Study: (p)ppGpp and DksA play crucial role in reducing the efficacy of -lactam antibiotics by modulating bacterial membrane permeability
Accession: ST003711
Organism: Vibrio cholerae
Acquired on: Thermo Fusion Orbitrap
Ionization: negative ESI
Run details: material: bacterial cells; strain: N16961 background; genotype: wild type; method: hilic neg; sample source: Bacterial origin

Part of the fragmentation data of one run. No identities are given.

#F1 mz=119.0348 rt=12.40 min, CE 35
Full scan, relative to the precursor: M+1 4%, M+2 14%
59.0135 100

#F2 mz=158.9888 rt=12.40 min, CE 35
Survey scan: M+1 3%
59.0135 100
60.0168 2
60.9927 2
61.0176 5

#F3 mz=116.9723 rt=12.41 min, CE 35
59.0134 84
72.0018 32
73.0290 47
75.0082 40
83.9016 36
99.9252 100
112.8477 37

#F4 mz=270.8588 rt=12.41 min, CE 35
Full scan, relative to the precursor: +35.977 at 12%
57.0606 71
59.0132 100
94.9712 62
132.9460 63
163.0956 67

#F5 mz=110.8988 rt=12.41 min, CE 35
51.4155 83
52.2843 100
55.6347 90
74.7989 91
101.4117 83
108.5215 86

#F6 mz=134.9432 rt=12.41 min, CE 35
59.0134 100
94.9150 58
99.9254 89
111.0512 55

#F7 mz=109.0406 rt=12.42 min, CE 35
58.7701 84
58.8047 80
63.5647 91
74.6766 74
82.2438 79
84.9365 100
95.1726 76

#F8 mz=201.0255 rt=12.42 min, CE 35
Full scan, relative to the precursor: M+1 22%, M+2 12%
50.3052 15
59.0135 100
65.3754 18
79.6644 17
108.0782 17
118.1702 14
136.4408 14
167.8648 16
170.3738 17
184.5624 15
197.4891 16

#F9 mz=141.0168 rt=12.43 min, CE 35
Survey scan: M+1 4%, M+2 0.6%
59.0135 100

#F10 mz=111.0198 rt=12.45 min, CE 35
69.1757 93
76.5452 89
86.9354 97
105.1231 100

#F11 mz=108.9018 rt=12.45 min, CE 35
54.4289 62
67.0297 100
70.0341 65
85.4060 60

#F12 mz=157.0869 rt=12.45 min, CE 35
59.0135 100

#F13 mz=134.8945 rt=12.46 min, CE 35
59.0134 32
63.9395 14
66.9069 15
99.9252 39
107.0357 26
117.0985 12
117.1039 13
134.8941 100

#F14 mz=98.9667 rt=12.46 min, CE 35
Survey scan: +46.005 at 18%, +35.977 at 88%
54.9033 21
58.0251 22
59.0134 45
60.9927 100
63.9981 19
80.0241 25

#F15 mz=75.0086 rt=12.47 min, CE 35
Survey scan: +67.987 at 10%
54.4745 42
55.7525 40
59.8898 35
61.5398 41
66.2504 37
69.4992 37
75.0083 100

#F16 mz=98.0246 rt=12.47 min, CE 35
52.1013 74
61.1222 84
64.5579 76
70.7346 86
78.9585 100
82.8421 84
89.4825 83
95.8700 70

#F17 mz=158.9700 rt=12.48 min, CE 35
59.0135 100
60.0167 5
61.0177 8

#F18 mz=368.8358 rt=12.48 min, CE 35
74.1069 52
88.8762 57
92.0122 51
132.9459 100
192.0297 57
192.1582 54
218.8475 53
231.9023 52
277.9705 54

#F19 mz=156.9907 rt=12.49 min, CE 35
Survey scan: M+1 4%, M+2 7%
59.0135 100

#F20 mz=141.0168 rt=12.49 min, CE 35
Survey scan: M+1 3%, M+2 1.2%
59.0135 100

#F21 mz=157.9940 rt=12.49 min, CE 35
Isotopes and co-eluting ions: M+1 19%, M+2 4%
59.0135 100
60.0169 30

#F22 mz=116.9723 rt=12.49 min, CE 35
59.0134 100
73.0290 51
75.0084 36
86.1194 32
99.9253 57
114.9689 30

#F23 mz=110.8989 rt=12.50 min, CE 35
69.9300 100
74.5510 80
83.9202 76
86.1335 82

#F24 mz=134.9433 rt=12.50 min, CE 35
59.0134 100
99.9254 100
113.9385 46

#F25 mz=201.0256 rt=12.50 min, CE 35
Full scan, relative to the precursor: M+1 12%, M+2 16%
55.0386 16
59.0135 100
77.0505 16
140.1518 16

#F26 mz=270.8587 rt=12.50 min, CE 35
59.0135 100
160.8815 56
170.0003 53
181.0059 60
213.7552 54

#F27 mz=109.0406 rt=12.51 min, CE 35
55.8504 100
59.5310 79
70.4846 85
74.3976 83
97.5733 88
99.1166 81
100.0725 77

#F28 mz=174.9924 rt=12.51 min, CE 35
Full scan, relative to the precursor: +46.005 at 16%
50.8727 21
54.5580 21
59.0135 100
69.5089 20
75.0735 22
83.5657 20
107.0647 25
125.5903 21
128.4713 22

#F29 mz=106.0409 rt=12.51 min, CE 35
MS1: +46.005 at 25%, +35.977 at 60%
53.9038 5
59.0135 100
60.0168 16
60.0330 6
65.0140 13
106.0406 15

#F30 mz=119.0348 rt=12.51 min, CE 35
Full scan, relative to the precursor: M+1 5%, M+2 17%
59.0135 100

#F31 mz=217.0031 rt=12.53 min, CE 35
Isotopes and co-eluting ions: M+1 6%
59.0135 100
165.9606 7
174.9918 31
217.0015 6

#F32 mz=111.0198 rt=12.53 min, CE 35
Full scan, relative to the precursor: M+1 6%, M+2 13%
56.5045 49
57.3263 55
64.6461 54
66.2972 55
66.4493 58
68.7097 53
76.2752 53
80.4265 59
82.6076 53
100.9339 50
111.0195 100

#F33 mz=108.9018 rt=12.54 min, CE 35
54.1881 99
60.1739 88
62.5637 83
63.7385 100
67.0296 93
78.7887 92
90.6300 87
97.5695 91
99.0674 76
103.5067 83

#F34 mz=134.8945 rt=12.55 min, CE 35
58.0106 19
58.9609 19
59.0135 45
99.9253 33
134.8941 100

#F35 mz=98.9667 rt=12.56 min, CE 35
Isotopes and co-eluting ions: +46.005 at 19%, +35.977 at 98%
59.0134 40
60.9926 100
63.0917 21
93.0329 23

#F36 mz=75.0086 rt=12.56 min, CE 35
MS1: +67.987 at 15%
53.3937 51
53.5314 55
57.8892 55
75.0083 100

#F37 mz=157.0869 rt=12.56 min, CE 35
59.0135 100

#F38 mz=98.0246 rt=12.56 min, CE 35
53.1497 64
67.7931 74
75.3889 100
81.3944 74
86.2680 73
94.9412 75
98.0242 97

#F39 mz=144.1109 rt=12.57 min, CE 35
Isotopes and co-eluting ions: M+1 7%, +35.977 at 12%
61.9879 100
98.1080 55
101.8722 55
127.1550 56
144.1107 89

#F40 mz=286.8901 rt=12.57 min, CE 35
71.0371 46
102.9281 48
113.0125 57
135.8338 51
149.9868 75
227.2008 100
244.1643 47
285.0135 58
